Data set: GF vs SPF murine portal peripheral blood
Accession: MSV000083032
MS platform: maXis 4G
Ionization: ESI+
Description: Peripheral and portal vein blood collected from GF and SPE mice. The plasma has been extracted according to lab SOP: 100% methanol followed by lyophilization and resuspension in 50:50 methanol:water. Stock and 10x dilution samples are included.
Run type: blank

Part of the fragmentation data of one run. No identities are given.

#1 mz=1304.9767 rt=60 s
strong (>30%): 701.9662 703.9627 1304.9763
medium (5-30%): 83.0223 309.9589 582.0057 602.0181 619.9358 663.9400 683.9545 684.8122 704.9653 711.9615 806.4213

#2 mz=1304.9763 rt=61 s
strong (>30%): 701.9584
medium (5-30%): 365.8792 387.1678 582.0239 622.0297 663.9426 681.9545 683.9468 702.9521 703.9583 704.9872 826.1838 883.0537 1304.9884

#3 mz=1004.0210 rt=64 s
strong (>30%): 943.9867
medium (5-30%): 191.9191 244.9201 250.9133 254.9261 278.7648 502.3529 622.0992 674.9391 715.7961 744.0765 847.1425 922.0332 944.9980

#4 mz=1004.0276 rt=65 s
strong (>30%): 943.9880
medium (5-30%): 431.1445 498.7164 515.0632 522.4720 639.3998 654.7036 690.0943 781.7939 795.1331 839.1314 944.9772 946.0059 1001.9208

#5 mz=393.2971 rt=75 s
strong (>30%): 393.2947
medium (5-30%): 133.9680 134.9536 137.0157 153.9578 180.8911 193.9437 206.9953 325.0965 336.7804 337.9308 344.8974 347.1876 388.8550

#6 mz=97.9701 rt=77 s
strong (>30%): 74.9766 87.0039 96.0065 97.9678

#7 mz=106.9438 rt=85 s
strong (>30%): 88.9334 106.9433
medium (5-30%): 75.0093 84.9602 88.9554 89.9420 93.0143

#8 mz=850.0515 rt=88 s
strong (>30%): 808.0030
medium (5-30%): 148.9659 228.9144 298.9276 299.9289 300.9266 431.9420 464.8801 675.9869 689.6176 772.0001 808.0677 809.0033 810.0039

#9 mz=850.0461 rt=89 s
strong (>30%): 808.0046
medium (5-30%): 215.9805 254.9491 339.9469 382.0208 543.9592 563.9714 677.9923 691.7164 765.9493 809.0075 809.0449 810.0071 850.0457

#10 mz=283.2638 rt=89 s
strong (>30%): 178.9656 239.0191 283.2672
medium (5-30%): 81.0671 100.9326 114.0695 148.9897 164.9855 186.9520 213.8687 222.8896 237.0250 240.0668 267.9109

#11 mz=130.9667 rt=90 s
strong (>30%): 84.9610
medium (5-30%): 102.9697 113.9648
weak (<5%): 82.9837 88.9100 94.0021 99.0077 99.9500 105.9543 106.9443 111.9602 116.9275 121.0197

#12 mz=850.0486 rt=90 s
strong (>30%): 807.9991
medium (5-30%): 83.0239 162.9926 174.0183 236.9546 299.9322 340.8443 359.9530 451.9462 588.2381 675.9914 786.9301 808.9894 850.0524

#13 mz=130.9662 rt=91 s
strong (>30%): 84.9590
medium (5-30%): 82.9819 83.9290 102.9762 107.9545 113.0631 113.9662 115.0061 120.9839 121.9683 126.0477
weak (<5%): 74.9762 88.9569 90.9042

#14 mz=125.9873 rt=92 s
strong (>30%): 84.9606
medium (5-30%): 80.9930 88.9332 89.9399 102.9706 106.9438
weak (<5%): 78.9986 80.9370 85.9636 88.9898 98.9446 107.0870 107.9529 108.9923

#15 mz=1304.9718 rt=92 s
strong (>30%): 582.0123 701.9589 703.9583 1304.9888
medium (5-30%): 540.9857 663.9385 681.9538 683.9377 685.9468 702.1432 702.9393 852.0688 879.9457 1038.2302

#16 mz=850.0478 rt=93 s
strong (>30%): 807.9974
medium (5-30%): 151.9443 187.9503 214.9630 227.9327 247.9325 248.9311 367.1990 549.6566 625.5995 752.6168 809.0049 809.9946 850.0527

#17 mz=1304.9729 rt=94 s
strong (>30%): 701.9573 703.9593 1304.9742
medium (5-30%): 518.0129 582.0255 619.9352 649.9535 663.9571 681.9453 682.9600 683.9602 685.9548 702.9774 711.9514

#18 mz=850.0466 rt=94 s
strong (>30%): 807.9971 850.0385
medium (5-30%): 173.9926 227.9234 232.9185 242.8843 248.9188 295.9342 342.9184 359.9425 387.3000 548.7371 640.2369 808.9994

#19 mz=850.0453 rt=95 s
strong (>30%): 807.9972
medium (5-30%): 155.9814 182.9717 200.8672 245.9389 339.9438 411.9365 430.1649 630.5103 675.9843 735.4270 808.9739 809.0129 850.0522

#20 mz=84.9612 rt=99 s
strong (>30%): 84.9618
medium (5-30%): 84.0443

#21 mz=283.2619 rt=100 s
strong (>30%): 192.9775 239.0227 283.2653
medium (5-30%): 95.0879 97.0672 101.1007 143.8567 149.0133 151.9833 159.1201 165.9895 237.0117 260.9680 265.2516

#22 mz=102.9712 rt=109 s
strong (>30%): 84.9599
medium (5-30%): 75.0267 84.9278 88.0237 102.9734

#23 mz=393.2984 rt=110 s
strong (>30%): 121.1025 164.9844 182.8814 191.0013 236.8289 329.1758 331.2208 362.9027 391.1367
medium (5-30%): 210.8324 274.8854 301.8196 307.1395 367.9395

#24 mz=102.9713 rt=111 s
strong (>30%): 84.9613
medium (5-30%): 79.0208 84.9397 97.0274 102.9691
weak (<5%): 86.9744

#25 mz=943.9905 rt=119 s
strong (>30%): 331.9162 391.1040 513.7984 533.6405 547.6669 572.7788 602.8462 622.0289 741.4178 763.6614 772.7467 776.3215 864.4822 891.0955

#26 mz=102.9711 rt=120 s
strong (>30%): 84.9604 88.0245 97.0313
medium (5-30%): 79.0174 84.9279

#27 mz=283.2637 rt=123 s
strong (>30%): 164.9867 192.9796 239.0195
medium (5-30%): 167.0397 174.9843 181.1177 189.9462 190.8807 191.9352 196.9035 197.8919 203.9538 239.1442 257.1451

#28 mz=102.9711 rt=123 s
strong (>30%): 84.9602
medium (5-30%): 84.9385 85.0269 88.0234 90.9460 97.0305 102.9740

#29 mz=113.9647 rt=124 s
strong (>30%): 113.9657
medium (5-30%): 82.9790 83.0604 84.0132 90.9433 93.0208 96.9981 106.9632

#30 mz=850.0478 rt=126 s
strong (>30%): 808.0007 809.0112
medium (5-30%): 185.9490 227.9282 299.9290 433.3087 511.7971 524.8030 537.2631 589.3239 661.3835 675.9731 698.4922 850.0502

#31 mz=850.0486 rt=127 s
strong (>30%): 808.0009 850.0458
medium (5-30%): 233.9079 289.9470 319.9372 449.0858 451.9431 543.9678 615.5869 675.9709 692.7130 744.6382 809.0050 809.0306

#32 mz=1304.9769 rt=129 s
strong (>30%): 701.9577 703.9667 1304.9819
medium (5-30%): 331.2114 582.0330 583.0198 602.0732 623.9335 681.9536 684.3795 702.9607 714.9487 930.5776 1170.4426

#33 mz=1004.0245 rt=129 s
strong (>30%): 943.9876 945.0026
medium (5-30%): 84.9602 206.8952 346.8521 409.7629 454.9625 492.4538 621.0980 728.2783 760.8751 841.0702 877.1503 949.3430

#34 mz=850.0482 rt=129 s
strong (>30%): 808.0004
medium (5-30%): 213.9756 227.9380 236.9611 324.9172 336.9465 387.8369 396.8269 448.6820 662.0056 675.9758 808.1719 808.9979 850.0419

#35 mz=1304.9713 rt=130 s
strong (>30%): 683.9587 701.9631 703.9595 1304.9711
medium (5-30%): 342.9637 573.9315 582.0321 620.9370 646.9139 663.9390 664.9415 681.9506 713.9529 996.8090

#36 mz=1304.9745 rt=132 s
strong (>30%): 701.9596 1304.9789
medium (5-30%): 348.9160 414.9861 563.0132 582.0137 639.9717 649.9708 681.9419 683.9611 702.9568 703.9674 711.9442 1013.5026

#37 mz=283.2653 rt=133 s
strong (>30%): 164.9848 237.0066 239.0202 283.2644
medium (5-30%): 121.1001 138.9873 144.9573 148.9883 172.8627 196.9517 205.9952 226.8967 237.0431 244.9485

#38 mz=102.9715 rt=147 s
strong (>30%): 84.9613 88.0242
medium (5-30%): 84.0183 84.9269 86.9649 92.0177
weak (<5%): 97.0294

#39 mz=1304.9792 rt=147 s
strong (>30%): 701.9661 703.9579 1304.9652
medium (5-30%): 139.1495 499.8962 621.9325 624.2273 663.9584 680.3070 681.9546 683.9440 711.9700 713.9550 941.9659

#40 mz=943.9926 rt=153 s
strong (>30%): 943.9904
medium (5-30%): 265.0518 280.7770 375.3197 533.7819 562.2503 625.7234 657.2142 752.3191 769.9201 770.7283 783.7300 788.1769 836.3785

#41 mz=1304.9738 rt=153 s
strong (>30%): 701.9669 703.9626 704.9636 1063.4635 1304.9703
medium (5-30%): 144.9912 246.8950 269.9993 460.9891 622.0313 663.9469 683.9651 712.9630 849.6245

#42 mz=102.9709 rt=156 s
strong (>30%): 84.9609
medium (5-30%): 79.0201 86.0272 102.9716

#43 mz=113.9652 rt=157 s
strong (>30%): 90.9479 113.9639
medium (5-30%): 77.0485 91.0674 100.9446 102.0034 104.9939

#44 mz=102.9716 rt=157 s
strong (>30%): 84.9608 88.0254
medium (5-30%): 79.0198 87.9310 97.0268

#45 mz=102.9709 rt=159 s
strong (>30%): 84.9617 88.0254
medium (5-30%): 79.0200 97.0379 102.9730

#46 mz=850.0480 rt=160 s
strong (>30%): 807.9995
medium (5-30%): 129.9364 161.0335 319.9336 439.2633 558.0283 635.7092 730.3231 752.5431 807.8888 808.9913 810.0446 820.0674 850.0476

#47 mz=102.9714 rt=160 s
strong (>30%): 84.9611 88.0249
medium (5-30%): 79.0179 83.9315

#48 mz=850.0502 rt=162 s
strong (>30%): 807.9988
medium (5-30%): 175.9870 227.9285 228.9108 236.9535 267.9367 286.7263 350.9671 563.9703 596.7206 750.0130 809.0009 810.0338 850.0473

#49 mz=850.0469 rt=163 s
strong (>30%): 808.0040
medium (5-30%): 105.0403 248.9182 319.9371 343.9998 406.7199 453.7669 504.9358 549.6895 552.2274 617.7749 622.0352 809.0135 850.0569

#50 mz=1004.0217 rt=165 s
strong (>30%): 944.0084 944.9859
medium (5-30%): 228.9091 296.8950 331.8591 351.9614 357.7703 379.0476 388.7959 629.6402 729.2019 739.6549 836.7467 906.9814

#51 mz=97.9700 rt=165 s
strong (>30%): 77.9996 87.0058 96.0124
medium (5-30%): 78.9862 79.0207 84.9613 86.0093 87.1116 88.0212 88.9509 95.0143 95.9954

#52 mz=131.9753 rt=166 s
strong (>30%): 84.9614
medium (5-30%): 82.9833 88.0137 93.0190 95.0197 98.0131 106.0235 112.9640 113.0602 113.9648 114.9446 120.0294 121.9641 122.0308

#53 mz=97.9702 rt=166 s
strong (>30%): 87.0064 96.0099
medium (5-30%): 77.9998
weak (<5%): 88.0078

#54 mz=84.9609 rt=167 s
strong (>30%): 84.9609
medium (5-30%): 82.5164

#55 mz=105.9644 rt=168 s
strong (>30%): 88.9338
medium (5-30%): 77.0390 87.0039 89.0593 93.0231 95.0154

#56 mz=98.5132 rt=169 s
strong (>30%): 87.0050 96.0111
medium (5-30%): 77.9880 78.0023 86.0076 88.0040 93.0207
weak (<5%): 84.9895

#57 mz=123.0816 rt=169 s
strong (>30%): 123.0815
medium (5-30%): 79.0126 80.9814 81.9399 84.9627 85.9877 88.0246 90.9493 99.9498 102.9591 112.9890 113.9650 114.9668 115.9384

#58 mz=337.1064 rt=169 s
strong (>30%): 337.1043
medium (5-30%): 112.0282 182.9524 190.9992 209.0783 210.9323 224.9556 233.0676 248.0150 263.1039 272.8843 275.8962 280.0621 292.8766

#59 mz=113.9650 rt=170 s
strong (>30%): 113.9646
medium (5-30%): 90.9492 100.9447 108.9587
weak (<5%): 85.0618 87.0044 91.0039 92.0016 92.9549 93.0222 95.0256 95.0491 97.0284 104.9504

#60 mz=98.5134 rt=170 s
strong (>30%): 87.0047 96.0100
medium (5-30%): 77.9986 86.0068 88.0070 90.9482 97.0113

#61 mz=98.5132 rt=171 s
strong (>30%): 87.0059 96.0104
medium (5-30%): 77.9998 82.9982 97.0129
weak (<5%): 78.9857 79.0014 79.0231 80.9929 82.0656 86.0075 88.0229 90.9482 95.0127

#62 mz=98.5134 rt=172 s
strong (>30%): 87.0052 96.0100
medium (5-30%): 82.9980 86.0073
weak (<5%): 78.0001 80.9822 88.0042 95.8816 95.9778 96.1108 97.0090

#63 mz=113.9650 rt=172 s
strong (>30%): 90.9485 113.9654
medium (5-30%): 91.0016 97.0682 100.9451 108.9604 110.9770
weak (<5%): 83.0597 88.9584 91.9986 96.0092 105.0134

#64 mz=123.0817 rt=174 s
strong (>30%): 123.0828
medium (5-30%): 88.0249 99.9484 113.9661
weak (<5%): 79.0213 88.1229 89.9413 97.0286 97.9355 98.9399 106.0001 120.0284

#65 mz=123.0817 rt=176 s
strong (>30%): 113.9656 123.0809
medium (5-30%): 88.0277 89.9418 90.9492 99.9479
weak (<5%): 77.9484 81.9520 83.0623 97.9340 97.9921 111.0437 116.9650 121.0232

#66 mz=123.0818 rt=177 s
strong (>30%): 88.0255 113.9626 123.0807
medium (5-30%): 89.9424 90.9454 92.9016 97.0295 100.0322 100.9461 105.9349 108.9580 115.9474 117.9614 119.9518

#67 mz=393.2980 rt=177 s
strong (>30%): 97.1028 222.9465 239.9330 308.8994 326.8673 327.1552 336.9771 347.1884 357.9978 361.8830 361.9791 366.3987 370.8535 391.2169

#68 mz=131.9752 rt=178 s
strong (>30%): 84.9604 107.9515 113.9658 122.0203 131.9744
medium (5-30%): 84.0150 85.9482 88.0065 99.0171 104.0099 111.0215 112.0305 115.9688 121.9665

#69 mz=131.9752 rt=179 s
strong (>30%): 112.0308 113.9649 131.9747
medium (5-30%): 84.9616 88.0071 90.0155 90.9524 97.0088 97.0259 98.9766 99.0199 106.0132 107.9982 114.9656

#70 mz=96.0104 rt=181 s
strong (>30%): 87.0049 93.0219
medium (5-30%): 75.0102 86.0092 96.0106

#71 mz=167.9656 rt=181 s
strong (>30%): 84.9595 105.9644 109.0675
medium (5-30%): 89.0432 125.9857 126.9745 139.0563 140.9530 141.9836 144.0184 150.9339 150.9677 161.0810 162.0020

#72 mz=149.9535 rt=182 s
strong (>30%): 105.9636
medium (5-30%): 96.9348 99.0051 105.0322 107.9580 114.0415 114.9469 116.9696 118.9451 121.0314 130.9790 131.0390 132.0038 145.9647

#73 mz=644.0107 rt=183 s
strong (>30%): 644.0043
medium (5-30%): 177.9158 206.9463 307.9083 368.8261 402.4179 433.3057 452.4620 483.4873 497.1126 501.4112 527.8131 547.4369 623.7022

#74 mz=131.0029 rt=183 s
strong (>30%): 90.9036 112.0289 113.9660
medium (5-30%): 84.0184 84.9562 87.0037 89.9418 93.0202 95.9563 97.0102 99.0182 109.0174 109.0356 121.0380

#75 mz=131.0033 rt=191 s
strong (>30%): 84.9573 87.0053 89.9427 90.9511 98.0220 99.9250 101.9431 103.0531 104.0061 106.0245 113.0635 113.9652 121.9724 122.0196

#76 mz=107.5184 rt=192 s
strong (>30%): 86.0089 93.0209 96.0116
medium (5-30%): 75.0087 78.0009 79.0537 79.9435 84.0164 84.9624 87.0059 88.9311 95.0087 97.9923 105.0288

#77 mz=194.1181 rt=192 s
strong (>30%): 107.9597 109.9588 135.0437 148.9904 151.9521 153.9488 164.9840 169.9575 170.9627 171.9608 194.1212
medium (5-30%): 146.9740 152.9514 178.9652

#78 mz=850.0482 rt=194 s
strong (>30%): 808.0012
medium (5-30%): 124.0845 181.0092 194.9947 245.9330 297.9349 358.9323 403.7621 563.9773 574.7655 611.8971 808.7341 808.9891 850.0501

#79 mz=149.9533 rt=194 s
strong (>30%): 105.9635
medium (5-30%): 84.9645 87.0150 89.0619 107.9634 113.9672 116.9580 123.9671 126.9770 131.0272 132.0079 133.0879 136.0444 145.0028

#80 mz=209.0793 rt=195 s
strong (>30%): 209.0775
medium (5-30%): 94.0662 123.0451 131.0034 135.0790 137.1357 149.0205 149.0618 165.0948 182.9604 184.9441 185.0325 186.9708 191.9759

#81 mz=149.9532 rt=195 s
strong (>30%): 105.9643 149.9528
medium (5-30%): 88.0103 104.0099 106.9672 109.0739 110.9161 116.9684 117.0082 119.0352 122.0151 126.9732 132.0047 132.9992

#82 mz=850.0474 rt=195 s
strong (>30%): 807.9895 850.0466
medium (5-30%): 114.0291 268.7816 297.9353 319.9292 500.8084 517.8449 621.7527 622.0431 675.9847 719.8262 809.0062 809.9798

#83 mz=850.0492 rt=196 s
strong (>30%): 807.9992
medium (5-30%): 127.9889 175.9899 256.9669 317.9442 320.9229 333.0297 476.4216 510.1387 541.0114 698.2377 706.7664 720.2880 809.0071

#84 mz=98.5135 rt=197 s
strong (>30%): 87.0056 96.0105
medium (5-30%): 77.9999 95.0121
weak (<5%): 79.9855 82.9992 86.0104 88.0066 90.0071 97.0116

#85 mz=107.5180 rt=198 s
strong (>30%): 84.0172 86.0084 87.0061 93.0225 95.0126
medium (5-30%): 75.0113 77.0018 78.0014 88.9320 90.9483 94.0253 96.0076 97.0122 98.9499

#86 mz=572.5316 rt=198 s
strong (>30%): 526.5030 527.0106
medium (5-30%): 131.0003 188.0000 249.9016 328.9201 375.1765 380.8551 393.2902 444.8491 472.1256 479.0113 523.9324 537.4972

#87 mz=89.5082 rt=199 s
strong (>30%): 87.0056
medium (5-30%): 78.0000
weak (<5%): 76.9998 79.0010 81.0517 83.0013 86.0092 88.0046

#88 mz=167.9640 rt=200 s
strong (>30%): 84.9609
medium (5-30%): 102.9713 109.0660 112.9916 116.9896 123.0804 125.9852 127.0788 139.0828 141.0852 142.9706 143.9978 148.0520 153.0262

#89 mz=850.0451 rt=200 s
strong (>30%): 807.9991 809.0045
medium (5-30%): 160.9655 228.9095 236.9651 245.9401 265.0180 593.8762 618.0021 622.0331 657.0969 693.9924 717.5737 850.0444

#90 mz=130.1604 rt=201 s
strong (>30%): 130.1604
medium (5-30%): 78.9977 84.0852 88.9824 90.9023 103.9500 103.9956 107.9459 110.0222 113.0599 113.9642 117.9614 120.0227 127.9918

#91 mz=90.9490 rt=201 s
strong (>30%): 79.0187 86.0180 88.0242
medium (5-30%): 78.0007 80.0348 87.0067 90.9486
